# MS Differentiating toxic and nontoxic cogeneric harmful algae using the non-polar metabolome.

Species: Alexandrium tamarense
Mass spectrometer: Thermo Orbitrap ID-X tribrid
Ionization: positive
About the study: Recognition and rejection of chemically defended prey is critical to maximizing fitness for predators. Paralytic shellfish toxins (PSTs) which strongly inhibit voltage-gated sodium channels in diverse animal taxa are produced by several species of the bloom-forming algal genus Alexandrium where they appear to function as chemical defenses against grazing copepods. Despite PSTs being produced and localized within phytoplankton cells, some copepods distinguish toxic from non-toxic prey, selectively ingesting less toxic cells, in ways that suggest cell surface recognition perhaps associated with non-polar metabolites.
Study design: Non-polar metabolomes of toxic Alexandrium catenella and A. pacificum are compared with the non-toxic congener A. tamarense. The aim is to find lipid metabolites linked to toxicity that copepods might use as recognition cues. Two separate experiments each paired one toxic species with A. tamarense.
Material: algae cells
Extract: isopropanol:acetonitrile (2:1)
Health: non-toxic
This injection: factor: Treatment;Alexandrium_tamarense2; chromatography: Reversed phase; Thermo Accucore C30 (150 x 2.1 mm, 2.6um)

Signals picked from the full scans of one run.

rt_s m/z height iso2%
379 712.588 2.9e6 8
379 965.481 8.6e5 33
379 1044.619 8.1e5 36
379 616.509 5.6e5 -
379 984.786 2.8e6 20
379 714.603 2.7e6 14
379 914.708 2.2e6 19
379 998.802 1.9e6 25
379 880.703 1.9e6 15
379 810.625 1.6e6 16
379 894.718 9.7e5 19
379 1360.065 7.9e5 39
379 830.630 7.4e5 -
379 843.632 7.3e5 16
379 669.545 7.2e5 16
379 341.305 6.8e5 -
379 919.664 5.5e5 25
380 908.755 4.1e6 20
380 838.677 3.2e6 16
380 922.771 2.4e6 23
380 866.708 1.6e6 20
380 649.517 1.3e6 11
380 942.739 1.3e6 25
380 838.656 6.7e5 -
381 940.724 8.4e5 -
381 836.640 6.8e5 -
381 900.729 2.4e6 18
381 660.556 2.0e6 10
381 1010.802 1.0e6 -
381 906.718 8.9e5 20
381 1024.817 6.9e5 35
381 966.739 5.8e5 -
382 1008.786 1.1e6 -
382 938.708 9.4e5 -
382 1022.802 7.1e5 -
382 747.625 1.5e6 14
382 964.724 6.0e5 -
383 1034.802 6.1e5 -
384 906.661 1.3e6 27
384 677.548 8.8e5 -
384 1254.866 8.0e5 39
384 672.593 3.3e6 10
384 700.624 9.1e5 -
384 883.585 7.8e5 19
384 842.687 5.8e5 26
385 967.579 1.2e6 23
385 866.630 7.7e5 -
385 911.745 7.4e5 21
385 479.392 7.1e5 -
386 1092.738 4.1e6 20
386 880.724 8.3e5 16
386 788.661 7.4e5 -
386 952.703 6.0e5 -
386 762.709 1.3e6 12
386 857.648 9.5e5 -
386 413.266 8.3e5 -
386 854.630 6.3e5 -
386 776.724 5.8e5 -
387 697.586 2.9e6 10
387 720.662 1.5e6 18
387 852.692 1.4e6 13
387 832.241 1.8e6 41
387 723.601 1.3e6 -
387 878.708 9.2e5 -
387 659.484 6.9e5 -
387 746.677 6.8e5 12
388 701.619 4.2e6 9
388 1094.754 3.1e6 24
388 551.503 2.6e6 -
388 1155.047 2.1e6 34
388 904.703 9.7e5 -
388 960.786 9.4e5 -
388 852.671 7.2e5 -
388 890.708 2.2e6 -
388 371.316 1.8e6 -
388 680.583 5.8e5 -
389 1181.063 4.0e6 33
389 313.274 1.7e6 -
389 864.693 9.6e5 -
389 685.499 6.3e5 -
389 1104.063 1.6e6 29
389 916.724 1.1e6 -
389 339.289 1.1e6 -
389 595.530 9.8e5 -
389 640.588 8.5e5 -
389 899.818 6.5e5 -
390 596.645 4.3e6 8
390 743.559 3.5e6 15
390 940.723 3.3e6 -
390 610.661 2.8e6 8
390 525.488 2.7e6 9
390 542.514 2.5e6 7
390 878.687 1.6e6 -
390 766.635 1.2e6 -
390 736.609 8.9e5 -
390 1024.818 8.7e5 -
390 922.714 8.4e5 -
390 924.729 6.0e5 -
390 297.279 5.8e5 -
391 748.567 1.5e6 17
391 1010.802 1.1e6 -
391 570.546 8.5e5 -
391 1338.081 8.2e5 31
391 903.691 7.3e5 -
391 648.593 3.7e6 9
391 643.527 1.4e6 -
391 1238.049 9.7e5 63
391 790.656 7.2e5 55
392 638.572 3.8e6 10
392 535.556 1.4e6 -
392 769.574 1.3e6 -
392 1273.939 1.0e6 38
392 653.548 8.9e5 -
392 730.598 8.1e5 -
392 838.677 7.5e5 -
392 173.448 6.7e5 -
392 603.534 6.4e5 -
392 895.621 2.8e6 22
392 918.698 2.0e6 21
392 902.687 1.2e6 -
392 667.527 1.1e6 -
392 642.603 7.6e5 -
392 622.661 5.8e5 -
392 792.614 5.5e5 -
393 1254.866 1.9e6 29
393 876.672 1.5e6 -
393 1233.863 7.2e5 -
393 688.588 6.8e5 -
393 856.703 6.7e5 -
394 1372.832 1.3e6 35
394 1355.806 1.2e6 29
394 742.656 6.5e5 -
394 840.671 6.3e5 19
394 973.509 5.6e5 44
394 908.677 4.3e6 24
394 950.723 2.1e6 26
394 826.713 2.1e6 17
394 1116.771 1.2e6 24
394 978.776 7.1e5 -
395 885.601 2.2e6 26
395 868.645 1.2e6 25
395 964.739 1.2e6 -
395 892.645 9.1e5 -
396 703.564 3.3e6 14
396 726.640 3.3e6 11
396 675.604 1.1e6 -
396 852.671 8.4e5 -
396 804.614 1.5e6 27
396 942.739 1.2e6 24
396 1012.818 1.0e6 21
396 436.342 9.9e5 -
396 856.645 9.6e5 -
396 1194.785 6.8e5 35
397 944.755 3.1e6 17
397 478.389 3.0e6 -
397 921.679 2.2e6 17
397 972.786 6.0e5 -
397 596.561 2.5e6 8
398 638.608 3.6e6 10
398 886.713 3.2e6 18
398 573.485 1.8e6 -
398 652.624 1.8e6 12
398 971.695 1.9e6 20
398 928.760 1.6e6 -
398 295.263 8.3e5 -
398 595.541 6.4e5 -
399 800.604 9.7e5 -
399 1062.833 3.7e6 25
399 1076.849 2.5e6 28
399 798.640 1.4e6 -
399 1369.821 1.1e6 40
399 1386.848 9.9e5 34
399 1020.786 9.4e5 -
399 877.675 8.7e5 -
399 1250.917 7.2e5 39
399 854.687 7.1e5 -
399 690.603 6.7e5 -
400 1582.138 1.8e6 62
400 906.718 1.6e6 -
400 883.643 1.2e6 -
400 1144.802 9.4e5 29
400 761.641 9.1e5 -
400 862.714 5.9e5 -
400 688.588 1.9e6 9
400 618.525 9.7e5 -
400 932.731 7.0e5 -
400 626.608 6.4e5 -
400 847.574 5.6e5 -
400 802.656 5.6e5 -
401 830.630 3.6e6 15
401 1120.769 1.8e6 24
401 603.532 1.1e6 -
401 1099.709 1.1e6 30
401 948.765 6.8e5 -
401 303.253 6.5e5 -
401 975.784 5.6e5 -
402 934.692 1.9e6 -
402 806.687 1.0e6 -
402 740.640 8.1e5 -
402 884.646 7.4e5 -
402 906.260 2.9e6 46
402 910.692 2.8e6 -
402 894.661 2.3e6 23
402 911.617 1.7e6 -
402 887.616 1.7e6 -
402 976.739 1.4e6 18
402 953.742 1.4e6 -
402 990.755 9.3e5 -
402 698.572 7.0e5 -
402 904.761 5.8e5 -
402 784.625 5.8e5 -
403 994.722 1.0e6 22
403 884.755 7.6e5 -
403 806.630 2.2e6 17
403 782.645 1.1e6 -
403 948.729 1.0e6 -
403 910.714 7.9e5 -
403 742.599 5.9e5 -
403 974.673 5.7e5 -
404 1824.450 1.2e6 -
404 975.621 9.9e5 -
404 173.448 8.6e5 -
404 1332.913 8.2e5 44
404 830.666 6.4e5 -
404 950.802 4.5e6 19
404 694.719 4.1e6 10
404 680.703 4.0e6 13
404 1761.404 1.8e6 73
404 638.656 8.3e5 -
404 1787.419 7.6e5 -
404 694.577 7.3e5 -
404 943.743 7.0e5 -
405 1122.785 3.8e6 31
405 812.698 3.8e6 23
405 962.802 3.6e6 20
405 1118.787 3.0e6 22
405 976.818 2.9e6 25
405 664.588 1.7e6 -
405 1020.738 9.4e5 -
405 1047.819 8.6e5 -
405 173.449 7.6e5 -
405 1022.754 7.0e5 -
405 968.756 6.8e5 -
405 820.703 6.0e5 -
406 910.693 2.6e6 -
406 911.690 2.5e6 -
406 804.672 1.4e6 -
406 1235.879 1.2e6 -
406 1382.929 1.1e6 70
406 650.608 7.8e5 -
406 910.662 5.7e5 -
406 1004.791 5.5e5 -
407 1094.787 4.1e6 31
407 966.755 3.4e6 -
407 887.616 2.8e6 23
407 870.661 2.5e6 -
407 880.724 1.6e6 61
407 909.737 9.7e5 -
407 874.750 7.2e5 -
407 697.577 6.8e5 -
407 924.729 6.8e5 -
407 904.703 4.6e6 -
407 906.740 1.9e6 -
407 936.707 1.8e6 -
407 900.729 1.7e6 28
407 719.559 1.3e6 -
407 885.658 1.2e6 -
407 950.781 8.9e5 -
407 820.645 8.7e5 -
407 964.796 6.6e5 -
407 1798.307 6.2e5 -
407 844.645 6.1e5 -
407 811.643 5.8e5 -
408 937.632 4.7e6 -
408 988.818 4.2e6 21
408 978.755 3.7e6 -
408 992.770 2.1e6 -
408 1254.866 1.9e6 24
408 913.632 1.6e6 -
408 974.781 8.9e5 -
408 1848.322 7.4e5 -
408 1282.898 6.1e5 -
408 944.755 3.1e6 13
408 1002.833 2.4e6 -
408 915.748 2.1e6 -
408 1014.833 1.9e6 -
408 896.677 1.8e6 23
408 856.703 1.8e6 -
408 959.687 1.2e6 -
408 806.621 1.0e6 -
408 766.656 1.0e6 -
408 1192.932 9.5e5 -
408 647.459 9.0e5 -
408 974.744 7.6e5 -
408 988.739 7.4e5 -
408 508.545 5.9e5 -
409 917.579 2.5e6 30
409 976.796 1.5e6 -
409 1028.849 1.3e6 -
409 1232.964 1.1e6 -
409 792.606 1.1e6 -
409 822.719 8.5e5 -
409 740.640 6.6e5 -
409 786.640 5.5e5 -
409 1149.758 1.1e6 34
409 808.645 7.4e5 -
410 950.744 2.5e6 -
410 1170.818 1.8e6 37
410 1064.849 1.2e6 -
410 957.737 1.1e6 -
410 1078.865 1.0e6 -
410 909.658 7.8e5 -
410 1044.771 4.7e6 27
410 619.527 4.6e6 -
410 1216.065 4.1e6 31
410 911.674 2.5e6 18
410 766.635 2.5e6 13
410 994.771 2.4e6 25
410 579.535 2.0e6 -
410 935.673 1.6e6 -
410 764.640 1.6e6 -
410 1007.810 9.2e5 -
410 977.800 9.1e5 -
410 1008.765 8.9e5 -
410 1006.807 8.4e5 -
410 624.593 8.0e5 -
410 848.734 7.0e5 -
410 1001.800 5.7e5 -
411 537.572 4.1e6 -
411 640.588 2.0e6 -
411 1211.110 1.5e6 46
411 638.692 1.1e6 -
411 1007.289 1.1e6 39
411 708.614 9.8e5 -
411 889.632 2.7e6 -
411 912.708 2.6e6 22
411 624.677 2.2e6 -
411 834.682 1.1e6 -
411 954.776 1.1e6 -
411 1024.854 6.7e5 -
412 968.770 4.5e6 24
412 872.677 1.9e6 23
412 956.734 1.7e6 -
412 846.661 1.3e6 -
412 870.740 1.3e6 25
412 1070.787 1.0e6 -
412 796.703 9.5e5 -
412 1202.808 8.5e5 -
412 770.687 7.4e5 -
412 1026.776 5.9e5 -
413 939.647 4.8e6 28
413 656.583 1.2e6 -
413 990.755 9.5e5 -
413 1308.914 8.6e5 -
413 572.561 8.4e5 -
413 1851.350 7.2e5 -
413 903.600 6.7e5 37
413 1801.334 5.9e5 -
413 860.676 3.0e6 -
413 553.519 2.5e6 -
413 1148.801 2.3e6 28
413 1000.760 2.1e6 25
413 758.630 1.8e6 22
413 980.770 1.7e6 -
413 960.765 1.3e6 -
413 952.796 1.1e6 -
413 690.603 1.0e6 -
413 904.760 8.6e5 -
413 1146.818 8.1e5 -
413 784.645 8.1e5 -
413 976.739 5.9e5 -
413 955.621 5.5e5 -
414 570.546 4.4e6 -
414 916.739 3.5e6 -
414 850.713 1.7e6 -
414 654.640 1.5e6 -
414 655.643 1.1e6 -
414 598.577 1.0e6 -
414 1147.821 9.7e5 -
414 1000.796 9.6e5 -
414 750.559 9.2e5 -
414 902.745 8.4e5 -
414 1178.866 7.5e5 34
414 900.766 6.6e5 -
414 946.692 6.5e5 -
414 966.812 6.4e5 -
414 812.656 6.2e5 -
414 928.797 5.7e5 -
414 872.734 5.5e5 -
414 858.661 4.0e6 -
414 837.600 1.8e6 -
414 820.645 1.5e6 -
414 1010.781 9.0e5 -
414 826.714 8.3e5 -
414 876.729 8.2e5 -
414 1096.802 8.1e5 -
414 806.687 7.5e5 -
414 887.674 6.7e5 -
415 830.687 3.5e6 19
415 953.800 7.8e5 -
